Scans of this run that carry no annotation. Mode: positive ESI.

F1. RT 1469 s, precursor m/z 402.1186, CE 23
peak_mz|Int. [%]
249.4662|49
204.1691|53
202.0657|100
163.1744|51
100.6069|58
82.8185|45
65.3278|48
55.4345|44
52.6585|46

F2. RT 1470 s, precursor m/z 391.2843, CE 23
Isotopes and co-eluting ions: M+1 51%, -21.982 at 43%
peak_mz|Int. [%]
377.6156|99
368.0777|95
174.5480|100
148.3802|94
109.9805|89
81.4953|88
61.8721|93
50.4646|95
50.2823|99

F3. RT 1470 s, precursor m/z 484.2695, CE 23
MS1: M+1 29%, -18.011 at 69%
peak_mz|Int. [%]
484.2761|100
170.9953|46
66.9551|55
52.9772|57

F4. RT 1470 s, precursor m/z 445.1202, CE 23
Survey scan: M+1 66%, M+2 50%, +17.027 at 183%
peak_mz|Int. [%]
435.7815|67
359.0292|100
318.7443|68
318.0799|65
304.7318|66
190.0965|62
103.0070|65
88.0205|59
61.9284|66

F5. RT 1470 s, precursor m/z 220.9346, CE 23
peak_mz|Int. [%]
144.6133|19
94.8254|17
90.9767|100
82.7684|18
81.4981|19
77.7555|17
69.6707|17
61.4719|17
56.7801|18
50.6679|20

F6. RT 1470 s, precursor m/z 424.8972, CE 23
peak_mz|Int. [%]
168.9112|85
71.1014|100
70.9501|91

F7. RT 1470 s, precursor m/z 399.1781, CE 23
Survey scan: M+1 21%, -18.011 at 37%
peak_mz|Int. [%]
399.1779|100
349.8711|3
314.8017|3
273.9368|3
267.0416|3
206.1959|3
205.0304|3
86.9685|2
62.9173|2

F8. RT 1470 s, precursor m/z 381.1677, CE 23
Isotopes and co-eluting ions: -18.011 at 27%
peak_mz|Int. [%]
381.1669|100
312.8597|23
274.7171|9
244.4410|8
200.6750|8
192.4469|8
118.7720|9
97.5858|8

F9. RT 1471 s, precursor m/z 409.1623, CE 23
peak_mz|Int. [%]
409.1628|100
172.6176|27
126.6917|26
75.2015|27
70.5106|27
70.5080|28
59.6058|35
59.1499|35
58.4731|27
54.5016|29
53.6638|29
53.6214|26
52.6958|28
51.0003|29

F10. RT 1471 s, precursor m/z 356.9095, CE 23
peak_mz|Int. [%]
338.6911|66
286.0083|100
133.1253|70
109.1288|72
91.0576|75
83.9734|66

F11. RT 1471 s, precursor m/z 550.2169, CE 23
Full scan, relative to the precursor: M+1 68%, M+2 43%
peak_mz|Int. [%]
545.3563|93
452.5023|97
349.2054|100
259.8896|95
106.1354|96
96.9115|87

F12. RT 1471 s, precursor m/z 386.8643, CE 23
peak_mz|Int. [%]
253.3071|63
229.9588|59
202.0656|100
150.9969|59
71.0420|55
58.0012|63

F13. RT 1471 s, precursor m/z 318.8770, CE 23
peak_mz|Int. [%]
311.8275|76
215.1076|75
168.9307|81
167.1252|70
116.9718|100
92.1142|76

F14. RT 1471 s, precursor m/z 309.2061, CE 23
peak_mz|Int. [%]
218.0370|91
93.0204|100
83.8774|95
71.9479|98

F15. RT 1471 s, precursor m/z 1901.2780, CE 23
peak_mz|Int. [%]
1463.2812|99
1211.7614|91
1177.2990|98
1161.2013|100
456.7437|90
315.6141|85
284.6205|86
248.9605|78
204.8263|80
197.5748|82
196.7238|88
178.3927|79
150.5748|82

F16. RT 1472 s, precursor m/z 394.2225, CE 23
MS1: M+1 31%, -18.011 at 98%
peak_mz|Int. [%]
90.9040|75
88.9781|100
78.0179|71
67.8840|75

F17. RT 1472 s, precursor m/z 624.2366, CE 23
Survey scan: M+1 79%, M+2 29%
peak_mz|Int. [%]
435.7672|100
420.7539|95
322.0199|91
240.8629|92
173.0735|99
158.9348|88
146.8768|88
91.9303|82

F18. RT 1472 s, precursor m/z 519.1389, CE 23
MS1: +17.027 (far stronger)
peak_mz|Int. [%]
511.8658|73
469.0458|86
425.4125|65
299.0623|100
284.8520|62
281.0490|69
190.0927|63

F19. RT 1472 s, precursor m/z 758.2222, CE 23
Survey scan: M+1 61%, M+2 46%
peak_mz|Int. [%]
758.2206|5
591.8431|4
557.6077|4
503.1072|50
429.1183|5
429.0880|59
415.0365|34
359.0283|28
355.0697|46
341.0191|11
299.0617|100
295.1039|5
281.0505|30
239.0952|15
225.0429|5
221.0849|12
167.0558|9
149.0449|7

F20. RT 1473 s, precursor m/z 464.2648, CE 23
peak_mz|Int. [%]
294.4414|90
280.3589|100
229.5970|86
183.4469|84
150.2677|90
140.4419|80
117.2036|92
94.9631|82
86.4552|85
72.4625|99
68.9080|85
67.8847|79
60.8386|88
57.1891|89

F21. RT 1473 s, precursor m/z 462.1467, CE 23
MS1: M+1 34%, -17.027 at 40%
peak_mz|Int. [%]
256.7599|91
122.9182|100
102.7351|79
99.0175|80
82.2240|73
71.8271|74
66.1177|77

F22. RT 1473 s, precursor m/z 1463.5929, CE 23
peak_mz|Int. [%]
1439.8282|97
917.4302|100
606.6459|87

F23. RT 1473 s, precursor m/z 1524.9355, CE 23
peak_mz|Int. [%]
1477.2400|94
1393.8586|78
1145.3751|100
695.1494|82
611.8012|73
232.7551|71
232.6897|68
182.4130|67
171.5925|73
157.5667|68
152.8111|77

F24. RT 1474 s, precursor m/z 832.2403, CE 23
peak_mz|Int. [%]
792.4581|8
792.2055|8
760.5050|9
429.0891|18
415.0367|14
355.0948|10
355.0695|100
299.0620|29
296.9543|8
295.1010|10
281.0510|14
239.0955|15
155.1407|7
108.0285|7

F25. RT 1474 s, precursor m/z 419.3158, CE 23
peak_mz|Int. [%]
331.0334|65
297.2137|54
240.0078|63
212.0873|56
202.0654|100
192.9723|55
116.9868|56
55.0858|57

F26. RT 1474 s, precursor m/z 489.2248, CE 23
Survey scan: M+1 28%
peak_mz|Int. [%]
489.2249|100
369.4099|9
212.1111|8
199.8828|7
135.8744|8
96.0173|8
92.9742|8
89.8931|7
85.0248|8
57.9315|7

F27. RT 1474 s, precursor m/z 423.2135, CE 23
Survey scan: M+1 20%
peak_mz|Int. [%]
423.2142|100
333.7216|8
245.9236|9
154.1247|8
63.0602|8

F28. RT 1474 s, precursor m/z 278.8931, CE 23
peak_mz|Int. [%]
176.5755|100
154.5487|86
115.2484|86
105.7250|80
95.5047|84
81.4281|83
79.2193|94
71.7110|76
71.0550|79
68.4331|90
66.2613|78
65.1505|82
63.4718|86
61.3321|89

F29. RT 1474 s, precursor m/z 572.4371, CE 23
peak_mz|Int. [%]
356.0794|56
286.7435|57
202.0658|100
160.0479|50

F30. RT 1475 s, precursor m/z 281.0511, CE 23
peak_mz|Int. [%]
235.8346|78
211.1970|94
208.0382|87
203.5962|78
137.4131|82
102.3117|100
54.8585|71

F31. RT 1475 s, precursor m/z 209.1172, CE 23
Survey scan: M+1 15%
peak_mz|Int. [%]
209.1172|100
135.0804|90

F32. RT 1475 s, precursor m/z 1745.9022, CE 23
peak_mz|Int. [%]
1303.4738|100
897.6436|98
553.1287|97

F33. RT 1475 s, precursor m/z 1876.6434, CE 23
peak_mz|Int. [%]
549.9254|61
429.7180|60
380.2676|57
258.9140|54
245.0479|58
202.0886|100

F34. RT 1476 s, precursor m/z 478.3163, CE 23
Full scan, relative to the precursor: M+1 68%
peak_mz|Int. [%]
436.7507|86
421.3225|88
393.9229|90
388.2636|100
309.2417|80
179.8189|85
107.9130|91
69.9948|76
54.0305|91

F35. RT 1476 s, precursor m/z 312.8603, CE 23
peak_mz|Int. [%]
312.8601|34
182.9025|100
90.1171|18
81.8995|18

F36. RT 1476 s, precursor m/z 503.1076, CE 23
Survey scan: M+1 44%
peak_mz|Int. [%]
433.8420|22
415.0378|49
369.9961|20
359.0297|28
299.0614|100
281.0517|27
167.0555|26
149.0449|29
139.9615|21
139.8859|18
138.8250|21
103.9979|19
86.0978|21
67.0973|21

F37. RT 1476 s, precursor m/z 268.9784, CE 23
peak_mz|Int. [%]
169.9198|84
157.9109|92
114.1247|95
109.0532|100
66.9216|89

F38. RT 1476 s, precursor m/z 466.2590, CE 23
peak_mz|Int. [%]
277.7244|100
167.9619|96
87.0266|86
74.0841|84

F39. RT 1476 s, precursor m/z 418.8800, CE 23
peak_mz|Int. [%]
410.3393|67
350.8927|100
330.3326|71
203.0708|91
125.1421|74
109.0415|74
94.0431|66
64.9789|73

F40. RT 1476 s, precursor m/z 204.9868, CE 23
peak_mz|Int. [%]
204.9872|100
131.1552|11
113.8815|11
88.9782|21

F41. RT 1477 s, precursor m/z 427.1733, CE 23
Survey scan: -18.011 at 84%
peak_mz|Int. [%]
427.1724|100
281.9814|19
280.1503|22
219.9586|23
217.8554|21

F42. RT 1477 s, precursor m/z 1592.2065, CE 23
peak_mz|Int. [%]
1429.9707|25
1419.3201|22
1129.9536|22
355.3620|19
280.0283|23
238.4505|22
203.0852|100
182.8382|21
161.8457|22

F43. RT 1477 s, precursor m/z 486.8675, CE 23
peak_mz|Int. [%]
457.2700|100
148.1562|89
132.9526|91
69.9810|86

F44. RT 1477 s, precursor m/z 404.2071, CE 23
peak_mz|Int. [%]
275.9124|85
261.2008|98
255.0919|94
111.9751|83
64.9802|91
62.0721|100

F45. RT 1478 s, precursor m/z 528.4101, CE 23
peak_mz|Int. [%]
511.3845|87
503.8189|82
396.5511|100
339.6181|82
282.1634|80
247.5988|84
239.5635|88
127.4034|91

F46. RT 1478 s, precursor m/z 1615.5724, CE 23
peak_mz|Int. [%]
1050.8015|100
938.1868|82
828.7236|74
507.7349|81
206.6188|75
178.4187|69
163.8731|78

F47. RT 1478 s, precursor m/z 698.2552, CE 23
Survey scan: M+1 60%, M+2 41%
peak_mz|Int. [%]
514.8815|42
484.0982|42
369.1220|76
295.1037|98
239.0949|100
221.0852|48
184.8393|43
154.1890|39
150.9638|38
147.8633|43
145.9413|39
135.1685|47

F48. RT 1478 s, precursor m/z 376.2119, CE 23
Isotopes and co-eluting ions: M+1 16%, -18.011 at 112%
peak_mz|Int. [%]
340.2631|88
148.9279|100
146.1586|90
145.8735|88

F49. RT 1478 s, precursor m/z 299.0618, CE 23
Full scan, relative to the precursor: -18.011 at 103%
peak_mz|Int. [%]
299.0615|100
166.1382|48
123.9994|45
87.8987|48
79.9371|48
57.9974|40

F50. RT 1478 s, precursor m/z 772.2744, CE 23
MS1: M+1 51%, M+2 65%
peak_mz|Int. [%]
767.0795|63
730.5427|71
506.9575|68
421.8647|60
245.0961|66
240.1119|74
136.9851|66
80.9479|100

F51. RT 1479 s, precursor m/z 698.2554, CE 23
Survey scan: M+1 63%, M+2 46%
peak_mz|Int. [%]
678.4027|100
501.4124|91
455.4272|81
397.2721|83
244.0304|84
203.0705|76
86.8879|89

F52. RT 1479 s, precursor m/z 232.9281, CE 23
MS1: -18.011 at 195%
peak_mz|Int. [%]
207.7986|96
110.0450|100

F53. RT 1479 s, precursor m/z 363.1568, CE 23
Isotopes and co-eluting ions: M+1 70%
peak_mz|Int. [%]
363.1574|100
287.2016|20
256.9856|19
233.0559|29
142.0117|18

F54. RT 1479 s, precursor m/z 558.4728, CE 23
peak_mz|Int. [%]
388.8572|100
380.2586|76
363.3077|82
211.7811|80
117.8958|75

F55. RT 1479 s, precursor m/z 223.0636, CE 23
peak_mz|Int. [%]
223.0634|100
180.1508|19
178.2240|19
143.0869|19
104.0489|22

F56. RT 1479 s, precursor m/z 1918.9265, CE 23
peak_mz|Int. [%]
1509.1058|89
713.8465|100
651.3153|88
562.2522|72
533.3796|82
464.7176|93
405.2180|74
255.5704|78
227.2511|70
196.9941|71
178.7351|71
176.7235|72
156.5297|86

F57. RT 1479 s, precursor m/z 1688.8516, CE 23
peak_mz|Int. [%]
1679.6555|93
799.5031|84
599.4985|76
354.3853|90
315.5167|78
292.2505|100
290.4555|83

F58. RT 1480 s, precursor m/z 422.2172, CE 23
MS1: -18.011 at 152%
peak_mz|Int. [%]
412.1508|26
270.2773|19
248.0878|19
203.0855|100
123.9181|19
88.9784|24
71.0499|21
56.9432|21
53.8970|18

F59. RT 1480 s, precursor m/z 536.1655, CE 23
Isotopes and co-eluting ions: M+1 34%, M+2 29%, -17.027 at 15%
peak_mz|Int. [%]
503.1058|36
415.0370|78
321.6655|30
299.0617|100
281.0516|37
185.2018|26
92.0141|27

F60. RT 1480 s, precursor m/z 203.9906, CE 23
peak_mz|Int. [%]
203.9903|100
154.9887|14
148.0529|17
148.0445|13
107.0651|14
49.9129|15

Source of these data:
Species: Homo sapiens
Instrument: Thermo Orbitrap Exploris 240
Study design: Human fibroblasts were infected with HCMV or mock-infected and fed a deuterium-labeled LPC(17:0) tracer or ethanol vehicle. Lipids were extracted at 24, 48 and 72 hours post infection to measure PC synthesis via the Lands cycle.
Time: 72 hours post infection
Strain: HFF-hTERT fibroblasts
Material: cultured fibroblast cells
Treatment: HCMV infection (TB40/E-GFP)
Project: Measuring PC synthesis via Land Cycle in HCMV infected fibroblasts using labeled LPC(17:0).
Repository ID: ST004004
